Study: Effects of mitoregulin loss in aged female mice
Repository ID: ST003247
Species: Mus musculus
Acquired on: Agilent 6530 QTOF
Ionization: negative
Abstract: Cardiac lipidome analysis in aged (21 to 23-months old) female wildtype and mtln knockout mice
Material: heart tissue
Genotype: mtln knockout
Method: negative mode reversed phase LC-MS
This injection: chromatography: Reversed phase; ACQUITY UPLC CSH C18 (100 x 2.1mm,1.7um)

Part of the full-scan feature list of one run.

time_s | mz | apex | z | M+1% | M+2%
757 | 1473.0 | 9.3e2 | - | - | -
758 | 1450.0 | 3.1e4 | 1 | 87 | -
758 | 724.5 | 2.9e3 | 1 | 42 | -
760 | 1472.0 | 1.1e3 | - | - | -
760 | 862.7 | 6.4e2 | 1 | 64 | -
762 | 1476.0 | 2.7e3 | 1 | 91 | -
766 | 1500.0 | 5.5e2 | 1 | 86 | -
781 | 1426.0 | 7.7e2 | 1 | 85 | -
782 | 725.5 | 9.5e2 | - | - | -
783 | 1452.0 | 5.7e3 | 1 | 89 | -
783 | 726.0 | 8.9e2 | - | - | -
784 | 1474.0 | 7.2e2 | 1 | 79 | -
787 | 1478.0 | 1.1e3 | 1 | 100 | -
796 | 276.8 | 7.1e2 | - | - | -
800 | 211.9 | 9.8e2 | - | - | -
804 | 1428.0 | 5.5e2 | 1 | 74 | -
811 | 181.1 | 9.8e2 | - | - | -
813 | 230.0 | 5.4e2 | - | - | -
814 | 179.1 | 5.5e2 | - | - | -
815 | 181.1 | 1.2e3 | - | - | -
825 | 126.9 | 3.6e3 | - | - | -
825 | 211.9 | 1.2e3 | - | - | -
825 | 276.8 | 1.0e3 | - | - | -
834 | 147.0 | 8.1e2 | - | - | -
835 | 181.1 | 9.4e2 | - | - | -
837 | 181.1 | 1.4e3 | - | - | -
839 | 113.0 | 4.9e3 | - | - | -
839 | 230.0 | 6.9e2 | - | - | -
839 | 179.1 | 6.1e2 | - | - | -
839 | 249.0 | 5.9e2 | - | - | -
841 | 377.3 | 1.5e3 | 1 | 33 | -
844 | 130.0 | 5.7e2 | - | - | -
856 | 1053.9 | 1.6e4 | 1 | 73 | 24
857 | 276.8 | 1.6e3 | - | - | -
859 | 211.9 | 1.4e3 | - | - | -
862 | 181.1 | 1.2e3 | - | - | -
863 | 113.0 | 3.8e3 | - | - | -
863 | 377.3 | 1.5e3 | 1 | 28 | 25
864 | 230.0 | 6.3e2 | - | - | -
866 | 130.0 | 5.6e2 | - | - | -
870 | 1053.9 | 9.0e2 | 1 | 77 | -
874 | 804.6 | 7.0e2 | - | - | -
883 | 878.6 | 3.6e3 | 1 | 51 | 23
883 | 790.5 | 3.5e3 | 1 | 9 | 17
883 | 850.6 | 3.4e3 | 1 | 15 | 24
883 | 830.6 | 5.6e2 | - | - | -
884 | 851.6 | 1.7e3 | 1 | 17 | 18
884 | 791.5 | 1.7e3 | 1 | 35 | -
884 | 854.6 | 1.2e3 | 1 | 58 | 29
884 | 774.5 | 7.6e2 | 1 | 53 | -
884 | 766.5 | 6.3e2 | 1 | 48 | -
884 | 802.6 | 5.7e2 | 1 | 61 | -
885 | 762.5 | 1.1e3 | 1 | 47 | 26
885 | 746.5 | 8.7e2 | 1 | 61 | -
885 | 788.5 | 8.4e2 | 1 | 37 | -
885 | 826.6 | 7.5e2 | 1 | 52 | -
891 | 879.7 | 5.8e2 | 1 | 60 | -
891 | 867.7 | 5.5e2 | - | - | -
893 | 881.8 | 5.7e2 | 1 | 70 | -
894 | 380.7 | 5.9e2 | - | - | -
894 | 883.8 | 5.4e2 | - | - | -
894 | 907.8 | 5.3e2 | 1 | 64 | -
895 | 895.8 | 6.2e2 | 1 | 65 | -
895 | 897.8 | 5.4e2 | 1 | 55 | -
897 | 909.8 | 5.8e2 | 1 | 58 | -
899 | 126.9 | 7.6e3 | - | - | -
900 | 1190.1 | 2.5e3 | 1 | 103 | -
901 | 131.0 | 1.0e3 | - | - | -
905 | 1258.1 | 8.5e3 | 1 | 98 | -
911 | 211.9 | 2.5e3 | - | - | -
911 | 1326.2 | 2.5e3 | 1 | 105 | -
912 | 147.0 | 1.7e3 | - | - | -
913 | 444.6 | 8.4e2 | - | - | -
917 | 276.8 | 2.8e3 | - | - | -
922 | 181.1 | 5.3e2 | - | - | -
1049 | 341.9 | 9.2e2 | - | - | -
1059 | 249.0 | 1.2e3 | - | - | -
1059 | 316.9 | 7.3e2 | - | - | -
1060 | 113.0 | 7.2e3 | - | - | -
1060 | 181.0 | 6.4e2 | - | - | -
